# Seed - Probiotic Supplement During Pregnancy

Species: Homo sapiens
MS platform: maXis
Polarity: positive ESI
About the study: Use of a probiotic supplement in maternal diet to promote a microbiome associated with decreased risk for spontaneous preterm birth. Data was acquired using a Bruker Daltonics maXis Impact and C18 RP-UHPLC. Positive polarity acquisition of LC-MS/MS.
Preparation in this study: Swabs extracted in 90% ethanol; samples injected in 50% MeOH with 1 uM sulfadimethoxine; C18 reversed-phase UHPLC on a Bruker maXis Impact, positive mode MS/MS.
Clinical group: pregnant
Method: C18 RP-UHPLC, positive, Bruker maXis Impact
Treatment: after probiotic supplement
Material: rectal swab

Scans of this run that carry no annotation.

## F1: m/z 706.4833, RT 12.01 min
strong (>30%): 706.4828
weak (<5%): 365.1372 686.8019 687.1394 687.4689

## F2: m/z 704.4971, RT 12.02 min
strong (>30%): 226.9519 365.1372 467.3151 686.8044 687.1371 687.4705
medium (5-30%): 216.9221 244.1633 366.1419 389.2511 438.2838 447.3008 582.8939

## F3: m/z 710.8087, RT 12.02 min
strong (>30%): 707.1547 707.4859
medium (5-30%): 365.1398 686.8050 687.1317 706.8202 707.8210 708.1586 710.8046
weak (<5%): 366.1424 687.4714 706.4778 708.4865 709.1647

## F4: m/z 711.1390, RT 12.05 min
strong (>30%): 707.1522 707.4842 707.8190
medium (5-30%): 216.9231 365.1334 366.1406 686.7990 706.4712 706.8167 708.1594 711.1472
weak (<5%): 90.9749 687.1434 687.4648 687.8134 707.2767 708.4827 708.8098 709.1685

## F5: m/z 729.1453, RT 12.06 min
strong (>30%): 706.1483 706.4835 706.8182 707.1500
medium (5-30%): 707.4885
weak (<5%): 80.9488 216.9238 226.9518 265.9651 685.4279 686.4429 707.8206 708.1479 725.5007 725.8298 726.1603 726.5071

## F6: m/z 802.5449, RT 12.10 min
strong (>30%): 783.5391 783.8700 784.2051 784.5392 802.5465
medium (5-30%): 158.9647 216.9233 226.9543 706.8184 784.8669
weak (<5%): 148.0069 321.2372 706.4706 707.1411 785.2127

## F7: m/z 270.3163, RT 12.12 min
strong (>30%): 186.2233 270.3151
weak (<5%): 102.1266 184.2100 187.2301 230.1449 256.2660

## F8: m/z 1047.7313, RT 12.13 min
strong (>30%): 226.9507 1047.7255
medium (5-30%): 158.9630 227.9586 336.9295 362.9266 430.9043
weak (<5%): 216.9229 404.9176 472.9069 572.8484 640.8306

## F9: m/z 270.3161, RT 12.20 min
strong (>30%): 186.2226 270.3157
medium (5-30%): 187.2258
weak (<5%): 86.0597 100.0745 102.1279 114.1285 156.8899 184.2067 254.2493 256.2636

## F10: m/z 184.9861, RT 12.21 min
strong (>30%): 116.9719 118.9679 126.9678
medium (5-30%): 96.9384 97.9694 98.9619 100.9564 113.9646 114.9563 115.9641 117.9796 118.9430 128.9638 130.9507 132.9664 148.9617 150.9588
weak (<5%): 57.9382 71.9310 75.9460 84.9458 85.9410 99.9695 102.9554 112.9554 117.9607 119.9758 120.9431 127.9742 128.9412 129.9647 132.9463 136.9548 141.9590 158.9588 160.9524
